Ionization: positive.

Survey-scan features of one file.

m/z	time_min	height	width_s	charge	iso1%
595.962	4.06	9.5e4	2	-	-
596.362	4.06	9.4e4	1	-	-
739.204	4.06	7.8e4	2	2	105
737.959	4.06	7.6e4	2	2	129
603.977	4.06	2.4e5	2	-	-
602.986	4.06	2.2e5	2	-	-
604.176	4.06	1.8e5	2	-	-
603.774	4.06	1.7e5	2	-	-
603.186	4.06	1.6e5	2	-	-
749.220	4.06	1.5e5	2	-	-
604.970	4.06	1.3e5	2	-	-
602.785	4.06	1.3e5	2	-	-
750.461	4.06	1.2e5	2	1	32
604.767	4.06	9.5e4	2	-	-
604.375	4.06	8.8e4	2	-	-
750.209	4.06	8.1e4	2	2	113
748.971	4.06	7.9e4	2	2	132
603.387	4.06	7.6e4	2	-	-
992.608	4.06	6.3e4	2	3	147
599.575	4.06	6.0e4	2	-	-
751.702	4.06	5.9e4	2	-	-
612.781	4.07	2.6e5	2	-	-
611.790	4.07	2.1e5	2	-	-
612.580	4.07	2.0e5	2	-	-
612.982	4.07	1.9e5	2	-	-
611.990	4.07	1.6e5	2	-	-
760.229	4.07	1.3e5	2	-	-
611.588	4.07	1.2e5	2	-	-
761.465	4.07	1.2e5	2	1	33
613.976	4.07	1.0e5	2	-	-
613.183	4.07	8.8e4	2	-	-
759.976	4.07	7.3e4	2	2	141
608.384	4.07	7.0e4	2	-	-
609.375	4.07	6.8e4	2	1	50
613.774	4.07	1.4e5	2	-	-
772.477	4.07	1.2e5	2	2	46
613.574	4.07	1.0e5	2	-	-
621.988	4.07	9.3e4	2	-	-
612.190	4.07	9.3e4	2	-	-
761.217	4.07	7.7e4	2	2	112
617.185	4.07	6.8e4	2	-	-
621.584	4.08	2.8e5	2	1	56
620.594	4.08	2.6e5	2	-	-
621.388	4.08	2.1e5	2	-	-
621.787	4.08	2.1e5	2	-	-
620.797	4.08	2.0e5	2	-	-
620.391	4.08	1.4e5	2	-	-
771.237	4.08	1.4e5	2	-	-
622.379	4.08	1.2e5	2	-	-
622.778	4.08	1.2e5	2	-	-
770.984	4.08	8.0e4	2	2	142
772.224	4.08	7.6e4	2	2	129
618.180	4.08	6.3e4	2	1	64
520.990	4.08	6.2e4	2	-	-
771.734	4.08	5.9e4	2	-	-
630.389	4.08	2.8e5	2	1	57
629.401	4.08	2.4e5	2	-	-
630.594	4.08	2.1e5	2	-	-
630.193	4.08	2.1e5	2	-	-
629.597	4.08	1.8e5	2	-	-
782.244	4.08	1.4e5	2	-	-
629.198	4.08	1.3e5	2	-	-
629.802	4.08	1.3e5	2	-	-
783.481	4.08	1.2e5	2	1	37
630.789	4.08	1.2e5	2	1	47
631.585	4.08	1.0e5	2	-	-
528.330	4.08	8.5e4	2	-	-
529.159	4.08	8.2e4	2	-	-
781.988	4.08	7.7e4	2	2	138
625.990	4.08	7.5e4	2	-	-
626.982	4.08	6.7e4	2	1	57
528.168	4.08	6.6e4	2	3	98
528.991	4.08	6.2e4	2	3	104
782.736	4.08	6.0e4	2	2	135
784.718	4.08	5.8e4	2	-	-
639.194	4.09	2.9e5	2	-	-
638.407	4.09	2.0e5	2	-	-
638.997	4.09	1.9e5	2	-	-
638.004	4.09	1.4e5	2	-	-
793.246	4.09	1.4e5	2	2	48
794.482	4.09	1.2e5	2	-	-
639.598	4.09	1.1e5	2	-	-
638.604	4.09	1.0e5	3	-	-
639.991	4.09	9.3e4	2	-	-
536.668	4.09	8.7e4	3	-	-
535.504	4.09	8.3e4	3	3	104
794.236	4.09	7.4e4	2	2	140
792.992	4.09	6.9e4	2	2	151
635.791	4.09	6.0e4	2	-	-
647.008	4.09	2.1e5	2	-	-
639.400	4.09	1.9e5	2	-	-
648.204	4.09	1.8e5	2	-	-
647.800	4.09	1.8e5	2	1	59
647.210	4.09	1.7e5	2	-	-
543.003	4.09	1.3e5	3	-	-
804.254	4.09	1.2e5	2	2	58
649.197	4.09	1.2e5	2	-	-
648.404	4.09	1.1e5	2	-	-
543.831	4.09	1.1e5	2	-	-
646.810	4.09	1.1e5	2	-	-
640.393	4.09	1.1e5	2	-	-
805.490	4.09	1.1e5	2	2	50
536.498	4.09	1.1e5	2	-	-
543.666	4.09	9.3e4	2	-	-
805.242	4.09	8.2e4	2	2	117
804.001	4.09	6.8e4	2	2	155
540.162	4.09	6.5e4	3	2	46
536.327	4.09	6.0e4	2	-	-
647.999	4.10	2.5e5	2	-	-
655.815	4.10	2.1e5	2	-	-
657.008	4.10	1.7e5	2	1	50
655.614	4.10	1.1e5	2	-	-
657.208	4.10	1.1e5	2	-	-
542.839	4.10	1.0e5	2	3	116
815.261	4.10	1.0e5	2	2	60
656.218	4.10	1.0e5	2	-	-
816.498	4.10	9.6e4	2	2	55
549.687	4.10	8.8e4	2	-	-
542.181	4.10	8.7e4	2	3	64
647.411	4.10	8.5e4	2	-	-
544.662	4.10	7.0e4	2	1	55
652.408	4.10	6.9e4	2	-	-
816.251	4.10	6.7e4	2	2	113
652.610	4.10	6.4e4	1	-	-
656.808	4.10	2.2e5	2	-	-
656.015	4.10	1.6e5	2	-	-
656.606	4.10	1.5e5	2	1	56
657.803	4.10	1.4e5	2	-	-
551.172	4.10	1.3e5	2	-	-
550.177	4.10	1.2e5	2	3	108
549.522	4.10	9.5e4	2	-	-
551.004	4.10	9.4e4	2	3	104
666.013	4.10	9.1e4	2	-	-
815.514	4.10	8.4e4	2	-	-
550.677	4.10	8.0e4	2	-	-
547.339	4.10	7.4e4	2	3	105
547.502	4.10	6.9e4	2	-	-
546.678	4.10	6.4e4	2	-	-
552.166	4.10	6.3e4	2	1	45
665.612	4.11	2.3e5	2	1	52
557.680	4.11	1.8e5	3	2	34
664.620	4.11	1.7e5	2	-	-
665.813	4.11	1.7e5	2	1	60
665.412	4.11	1.6e5	2	-	-
664.820	4.11	1.5e5	2	-	-
557.518	4.11	1.4e5	2	3	95
558.510	4.11	1.3e5	2	-	-
557.027	4.11	1.0e5	2	-	-
666.406	4.11	1.0e5	2	-	-
826.267	4.11	1.0e5	2	2	52
558.340	4.11	9.7e4	2	3	133
664.418	4.11	9.3e4	2	-	-
827.507	4.11	8.7e4	2	2	51
665.021	4.11	7.7e4	2	-	-
559.169	4.11	7.4e4	2	3	62
556.856	4.11	7.3e4	2	3	82
556.685	4.11	7.1e4	2	2	84
554.842	4.11	7.1e4	2	3	62
554.020	4.11	6.6e4	2	2	48
555.670	4.11	6.2e4	2	-	-
837.775	4.11	5.9e4	2	-	-
565.024	4.12	1.9e5	2	-	-
674.415	4.12	1.9e5	2	1	57
673.427	4.12	1.7e5	2	-	-
674.616	4.12	1.7e5	2	1	56
673.626	4.12	1.4e5	2	-	-
674.213	4.12	1.2e5	2	-	-
565.682	4.12	1.2e5	2	3	109
564.194	4.12	1.1e5	2	3	71
562.180	4.12	9.3e4	2	1	48
674.819	4.12	9.2e4	2	1	54
673.828	4.12	9.1e4	2	-	-
566.183	4.12	8.8e4	2	-	-
673.223	4.12	8.0e4	2	-	-
565.355	4.12	7.8e4	3	-	-
838.511	4.12	7.8e4	2	-	-
564.028	4.12	7.6e4	2	3	100
561.527	4.12	6.5e4	2	2	98
572.355	4.12	2.1e5	2	3	58
683.220	4.12	2.0e5	2	1	59
573.186	4.12	1.7e5	2	-	-
682.227	4.12	1.6e5	2	-	-
683.425	4.12	1.6e5	2	-	-
572.188	4.12	1.6e5	2	3	110
571.531	4.12	1.5e5	2	2	38
682.430	4.12	1.4e5	2	-	-
564.851	4.12	1.2e5	2	3	138
571.699	4.12	1.1e5	2	-	-
573.021	4.12	1.0e5	2	3	130
684.419	4.12	9.3e4	2	-	-
566.677	4.12	8.8e4	3	1	49
683.626	4.12	8.7e4	2	-	-
574.178	4.12	8.3e4	2	1	50
848.279	4.12	8.1e4	2	2	66
580.353	4.12	7.9e4	3	2	85
849.520	4.12	7.6e4	2	-	-
573.518	4.12	7.0e4	2	-	-
571.364	4.12	6.3e4	2	-	-
569.030	4.12	6.0e4	2	1	45
579.695	4.13	2.4e5	2	3	57
